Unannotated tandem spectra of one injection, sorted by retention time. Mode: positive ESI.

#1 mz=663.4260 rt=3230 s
> 50 %	522.729 607.604
20–50 %	606.673
5–20 %	551.534 645.793
≤ 5 %	523.732 533.674 550.635 605.027 605.935 608.510 644.851

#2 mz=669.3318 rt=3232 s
> 50 %	613.704 650.861 651.814
20–50 %	545.844 552.781 571.660 611.755 612.734 624.618 652.730
5–20 %	283.218 380.754 468.692 482.727 522.855 523.755 525.703 538.816 541.954 544.781 555.794 557.537 569.708 583.925 592.775 595.466 609.967 610.861 614.943 623.013 625.750 632.761
≤ 5 %	337.717 489.726 524.992 527.712

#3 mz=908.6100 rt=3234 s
> 50 %	584.747
5–20 %	722.898 746.883 890.871
≤ 5 %	227.272 283.969 287.235 308.369 429.358 431.378 549.111 566.915 579.297 582.019 583.388 585.428 586.556 601.900 603.775 642.942 650.181 667.911 714.851 723.846 736.719 764.068 764.904 770.216 777.980 797.583 824.950 849.036 849.881 851.180 877.018 891.866

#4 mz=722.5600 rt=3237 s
> 50 %	184.104
20–50 %	185.053
5–20 %	597.650 598.665
≤ 5 %	186.091

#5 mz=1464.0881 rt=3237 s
> 50 %	732.803 758.857
20–50 %	706.799 733.781 759.829
5–20 %	705.914 707.778 720.866 746.900 747.820 772.822 915.990 942.030 942.914
≤ 5 %	704.905 721.863 731.962 734.658 760.922 773.915 791.927 817.997 831.120 889.987 890.928 916.965 943.868 1405.546 1406.433

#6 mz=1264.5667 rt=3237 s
> 50 %	737.864 759.803 1152.248 1246.230
20–50 %	662.653 672.873 689.968 690.701 800.115 823.721 853.201 929.112 971.154 1061.032 1062.450 1110.126 1206.385 1207.283 1234.747
5–20 %	284.094 308.262 505.548 506.668 698.408 705.950 758.896 836.086 904.510 995.328 1004.468 1005.575 1015.270 1086.836 1144.700 1193.049 1219.446

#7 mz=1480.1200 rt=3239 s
> 50 %	720.814 721.769 758.798 759.819
20–50 %	760.789
5–20 %	722.762 734.841 735.820 772.836 773.807 904.906 942.899 1420.449
≤ 5 %	732.855 733.791 736.807 746.829 747.885 761.714 774.771 805.833 806.870 844.931 845.789 903.887 905.943 941.912 944.000 1421.500

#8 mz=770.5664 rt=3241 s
> 50 %	184.140
20–50 %	711.712
5–20 %	629.813 710.725 752.949
≤ 5 %	587.717 709.713 738.823 751.944

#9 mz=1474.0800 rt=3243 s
> 50 %	715.780 716.803 758.777
20–50 %	714.788 759.828
5–20 %	729.832 730.839 742.923 760.801 772.846 773.920 898.180 941.911 942.979
≤ 5 %	690.851 704.779 728.870 732.904 734.009 754.939 761.530 774.895 784.763 842.194 899.136 1414.435 1415.443

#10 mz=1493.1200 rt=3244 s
> 50 %	732.813 733.804 734.774 758.820 759.805 760.791
5–20 %	735.755 746.767 747.776 748.780 761.795 772.776 773.786 774.796 916.888 942.889 1433.514
≤ 5 %	749.854 775.960 818.900 845.033 915.923 917.939 918.904 941.927 943.892 944.894 1434.444

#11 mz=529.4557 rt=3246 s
> 50 %	511.755
20–50 %	403.467 510.937
5–20 %	189.194 217.236 220.235 235.100 365.418 466.694 473.519 501.720
≤ 5 %	149.149 165.196 203.248 227.178 259.049 275.126 373.455 386.662 394.839 400.467 413.299 423.521 425.778 454.693 457.652 470.470 495.508 512.678 520.278

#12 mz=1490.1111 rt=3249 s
> 50 %	732.752 758.776
5–20 %	746.873 772.873 915.977 941.910 1431.453
≤ 5 %	733.736 759.756 817.970 843.952

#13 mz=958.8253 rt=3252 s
> 50 %	756.936 757.957 941.007
20–50 %	437.677 438.653 758.821 759.867 818.119 846.849 900.542 923.064 925.218 927.036 941.874
5–20 %	368.121 372.296 412.836 433.444 536.772 553.865 603.818 657.849 674.796 690.813 756.230 776.949 782.036 800.730 802.769 813.411 846.064 865.075 901.154 908.951 930.831 939.943

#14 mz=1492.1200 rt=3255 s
> 50 %	732.772 733.781 758.814 759.804
20–50 %	760.799
5–20 %	734.801 746.817 747.770 772.825 773.818 916.898 943.015 1432.570
≤ 5 %	748.826 774.874 817.797 818.788 845.021 915.916 941.915 943.934 1433.547

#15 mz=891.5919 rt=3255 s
> 50 %	760.854
20–50 %	631.710 759.838
5–20 %	758.850 873.772
≤ 5 %	583.556 607.631 625.693 706.909 761.737 775.033 790.678 832.737 859.695

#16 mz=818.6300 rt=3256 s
> 50 %	184.114 633.803
5–20 %	631.702 632.824 760.882 800.880
≤ 5 %	185.002 563.962 586.624 605.789 606.855 634.685 635.846 677.782 720.652 759.853 799.946 801.698

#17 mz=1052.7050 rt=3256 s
> 50 %	1034.992
20–50 %	548.728
5–20 %	309.326 566.638 710.919 872.991 890.688 1036.089
≤ 5 %	530.763 728.880 895.146 941.226 994.846 1020.994

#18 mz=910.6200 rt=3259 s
> 50 %	716.667 724.826
20–50 %	583.880 605.890 647.687 740.926 850.962 853.024 893.197
5–20 %	469.243 556.866 569.866 588.011 590.086 598.851 601.828 603.807 644.512 715.436 717.458 722.868 723.985 725.967 739.698 793.923 797.404 799.112 809.854 816.932 820.999 834.769 850.269 853.947 874.076 879.160 892.470

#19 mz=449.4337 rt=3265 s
> 50 %	183.222 211.262 225.268
20–50 %	123.164 151.183 169.187 193.180 207.259 249.306 432.422
5–20 %	111.149 127.120 139.073 141.117 352.157 391.671

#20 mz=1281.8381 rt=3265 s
> 50 %	758.889 990.739
20–50 %	524.923 699.656 708.699 740.946 785.023 899.094 963.865 974.477 1078.338
5–20 %	293.888 300.003 320.663 337.717 366.309 477.692 479.484 547.743 567.458 654.951 696.540 744.712 785.848 810.239 955.940 1190.297 1194.270 1197.036 1204.041 1208.327 1231.702 1248.382 1261.722 1265.618 1266.300

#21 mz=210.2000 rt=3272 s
> 50 %	138.176
20–50 %	153.261
5–20 %	138.779
≤ 5 %	98.199 113.204 124.182 192.444 193.381

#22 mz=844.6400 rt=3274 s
> 50 %	659.865
20–50 %	184.176 759.866 786.947 827.020
5–20 %	185.192 246.262 506.544 562.011 562.728 578.654 581.227 600.003 625.839 633.098 641.782 657.865 659.001 671.980 701.011 731.975 741.025 757.746 759.078 784.890 785.719 787.894 799.939 812.994
≤ 5 %	262.276 475.375 590.724 597.938 606.799 640.728 727.083

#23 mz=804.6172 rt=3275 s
> 50 %	184.085
20–50 %	605.800 619.727 745.726
5–20 %	397.400 621.752 663.684 746.911 786.958
≤ 5 %	185.027 246.271 247.161 248.290 417.371 494.592 504.584 524.724 530.554 540.631 549.873 559.698 617.755 618.797 659.810 664.949 699.570 704.830 706.717 728.939 745.057 749.111 772.763 787.949

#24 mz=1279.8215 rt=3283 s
> 50 %	784.953
20–50 %	989.154 1024.136 1168.514
5–20 %	522.610 567.691 716.777 736.607 741.776 758.833 782.282 820.784 970.228 988.324 998.035 1010.131 1051.066 1080.097 1094.894 1108.458 1195.566 1205.993 1207.320 1220.322 1233.830 1248.158
≤ 5 %	244.222 305.790 427.687 516.752 550.007 655.460 753.838 861.939 898.192 1115.566

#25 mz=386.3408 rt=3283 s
> 50 %	303.371 356.693
20–50 %	256.286 273.286 301.332 314.048 326.357 343.928
5–20 %	145.185 163.103 211.016 222.282 240.268 274.737 307.264 370.920

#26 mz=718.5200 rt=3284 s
> 50 %	184.117
20–50 %	576.683
5–20 %	185.130 577.686
≤ 5 %	186.188 476.427 477.449 481.517 575.677 661.653 699.768

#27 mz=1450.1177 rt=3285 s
> 50 %	692.760 758.791
5–20 %	691.948 706.724 772.777 941.891 1391.441
≤ 5 %	690.759 693.836 704.828 716.891 717.868 732.763 733.715 746.822 759.826 875.853

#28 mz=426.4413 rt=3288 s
> 50 %	396.420
20–50 %	296.332 300.326 338.375 354.376 408.416
5–20 %	98.938 117.960 145.184 154.894 157.816 194.847 231.785 290.970 360.263 380.869

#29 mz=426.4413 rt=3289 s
> 50 %	259.321 396.686
20–50 %	366.650 394.657
5–20 %	135.919 170.199 245.285 260.265 312.367 316.359 326.731 327.769 328.681 340.346 380.685 382.682 397.797 407.693 411.267
≤ 5 %	124.833 224.923 295.279 348.397 378.824

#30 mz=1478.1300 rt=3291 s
> 50 %	692.781 693.810 784.888 785.842
20–50 %	694.735 732.856 746.909 786.863
5–20 %	706.903 707.779 716.857 717.879 718.935 719.904 720.870 747.922 758.839 759.812 760.878 761.862 798.927 799.906 800.868 941.958 967.969 968.997 1418.608 1419.384
≤ 5 %	708.843 733.752 735.071 777.875 817.874 875.985 876.897 969.892

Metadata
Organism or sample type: Homo sapiens
MS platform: LTQ Orbitrap Velos
Material: primary human airway epithelial cells
Treatment: icMERS-CoV infection
Time: 48 h
Method: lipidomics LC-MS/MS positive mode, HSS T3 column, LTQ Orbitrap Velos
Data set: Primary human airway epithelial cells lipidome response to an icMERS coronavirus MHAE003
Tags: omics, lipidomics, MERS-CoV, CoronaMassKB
